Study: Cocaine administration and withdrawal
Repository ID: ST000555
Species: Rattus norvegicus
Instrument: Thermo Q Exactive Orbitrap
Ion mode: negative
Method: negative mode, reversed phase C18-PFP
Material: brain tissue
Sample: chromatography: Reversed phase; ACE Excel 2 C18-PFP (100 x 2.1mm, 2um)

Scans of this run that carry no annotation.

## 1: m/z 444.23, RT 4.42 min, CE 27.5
# ++++ 60-100%
146.03, 315.20, 426.24
# +++ 25-60%
128.01, 271.20, 400.31, 427.36
# ++ 5-25%
314.20, 401.20, 425.61

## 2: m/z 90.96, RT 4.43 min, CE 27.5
# ++++ 60-100%
90.94
# ++ 5-25%
70.97
# + 0-5%
59.01, 88.95

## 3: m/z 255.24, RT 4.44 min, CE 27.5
# ++++ 60-100%
211.17
# +++ 25-60%
212.16, 237.05
# ++ 5-25%
183.08, 192.00, 210.22, 225.40, 232.03, 238.20, 255.27

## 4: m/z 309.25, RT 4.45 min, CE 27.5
# ++++ 60-100%
247.18
# +++ 25-60%
291.17
# ++ 5-25%
248.22, 292.27
# + 0-5%
265.12

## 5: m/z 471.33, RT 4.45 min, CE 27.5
# ++++ 60-100%
452.28
# +++ 25-60%
427.45, 453.17
# ++ 5-25%
153.92, 341.18, 426.14, 441.29, 454.10, 455.08, 456.27

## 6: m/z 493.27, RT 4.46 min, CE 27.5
# ++++ 60-100%
475.21
# +++ 25-60%
476.36
# ++ 5-25%
373.40, 448.00, 449.21, 462.26, 471.59, 474.30
# + 0-5%
450.03, 456.39

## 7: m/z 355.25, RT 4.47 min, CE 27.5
# ++++ 60-100%
311.20
# ++ 5-25%
162.00, 193.07, 312.31
# + 0-5%
237.19, 337.16

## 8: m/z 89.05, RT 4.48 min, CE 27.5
# ++++ 60-100%
89.03
# ++ 5-25%
88.09

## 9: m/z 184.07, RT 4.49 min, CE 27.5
# ++++ 60-100%
138.92
# +++ 25-60%
88.90, 165.03
# ++ 5-25%
108.95, 120.99, 142.95, 152.97, 155.01, 166.02, 167.03

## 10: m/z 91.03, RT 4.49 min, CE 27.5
# ++++ 60-100%
91.03
# ++ 5-25%
70.87
# + 0-5%
58.90, 88.90

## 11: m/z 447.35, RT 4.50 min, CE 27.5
# ++++ 60-100%
372.15
# +++ 25-60%
318.11, 328.17, 373.29, 402.21, 428.28, 429.04
# ++ 5-25%
172.95, 403.25, 404.16

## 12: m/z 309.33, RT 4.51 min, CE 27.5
# ++++ 60-100%
247.14
# +++ 25-60%
291.18
# ++ 5-25%
248.24, 265.19, 290.55, 292.25
# + 0-5%
198.00, 199.16, 264.21, 266.11

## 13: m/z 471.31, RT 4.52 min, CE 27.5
# ++++ 60-100%
453.25
# +++ 25-60%
396.31
# ++ 5-25%
343.36, 427.12, 439.04, 452.06, 454.39
# + 0-5%
195.20, 348.11, 426.27

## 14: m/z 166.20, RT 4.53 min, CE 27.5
# ++++ 60-100%
148.92, 157.05
# +++ 25-60%
120.99, 122.89, 166.05
# ++ 5-25%
135.45, 137.05, 139.12, 149.96, 157.73

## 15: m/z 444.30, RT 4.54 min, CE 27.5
# ++++ 60-100%
400.23, 426.24
# +++ 25-60%
128.05, 145.95, 271.21, 314.20, 315.19, 427.29
# ++ 5-25%
225.01, 401.23

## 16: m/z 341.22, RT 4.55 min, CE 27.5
# ++++ 60-100%
223.12
# ++ 5-25%
297.15, 298.14
# + 0-5%
241.12, 323.19

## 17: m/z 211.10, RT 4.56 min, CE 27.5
# ++++ 60-100%
153.96
# +++ 25-60%
167.10

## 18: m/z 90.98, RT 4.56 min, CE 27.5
# ++++ 60-100%
90.89
# ++ 5-25%
71.00
# + 0-5%
59.00, 88.93

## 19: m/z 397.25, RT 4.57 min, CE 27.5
# ++++ 60-100%
353.07, 354.04
# +++ 25-60%
317.25, 322.22, 352.18, 365.03, 370.93, 378.15, 379.23, 380.42

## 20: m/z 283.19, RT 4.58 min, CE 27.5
# ++++ 60-100%
152.96, 239.20, 265.12
# ++ 5-25%
129.04, 130.96, 151.11, 208.20, 221.20, 240.21, 266.20

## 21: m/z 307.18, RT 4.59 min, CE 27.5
# ++++ 60-100%
289.10
# ++ 5-25%
290.10
# + 0-5%
245.22

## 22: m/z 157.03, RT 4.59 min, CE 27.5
# ++++ 60-100%
156.99
# + 0-5%
112.89, 139.03

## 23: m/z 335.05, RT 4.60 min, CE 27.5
# ++++ 60-100%
294.94
# +++ 25-60%
273.03, 275.29, 317.29
# ++ 5-25%
187.12, 257.28, 290.18, 291.20, 295.88, 316.31

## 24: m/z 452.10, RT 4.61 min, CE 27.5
# ++++ 60-100%
154.10
# +++ 25-60%
297.16
# + 0-5%
137.06, 407.17

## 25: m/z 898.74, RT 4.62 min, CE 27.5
# ++++ 60-100%
881.27, 885.76
# +++ 25-60%
886.58
# ++ 5-25%
542.50, 743.07, 836.16, 849.05, 882.60, 884.57, 888.35

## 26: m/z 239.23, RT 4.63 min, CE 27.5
# ++++ 60-100%
128.92, 221.12
# ++ 5-25%
195.22, 222.12
# + 0-5%
83.01, 113.13, 155.07, 177.21, 196.23, 223.01

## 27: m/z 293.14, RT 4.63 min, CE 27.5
# ++++ 60-100%
236.10
# +++ 25-60%
221.18

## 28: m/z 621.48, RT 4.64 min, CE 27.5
# ++++ 60-100%
535.41
# +++ 25-60%
536.50, 559.40, 603.37
# ++ 5-25%
560.45, 604.31
# + 0-5%
564.34, 577.35, 588.81, 602.10

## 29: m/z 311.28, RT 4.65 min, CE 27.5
# ++++ 60-100%
249.20
# +++ 25-60%
293.28
# ++ 5-25%
250.27, 294.21

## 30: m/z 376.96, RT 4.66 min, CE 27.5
# ++++ 60-100%
314.95
# ++ 5-25%
293.20, 302.15, 358.96
# + 0-5%
358.32, 360.12
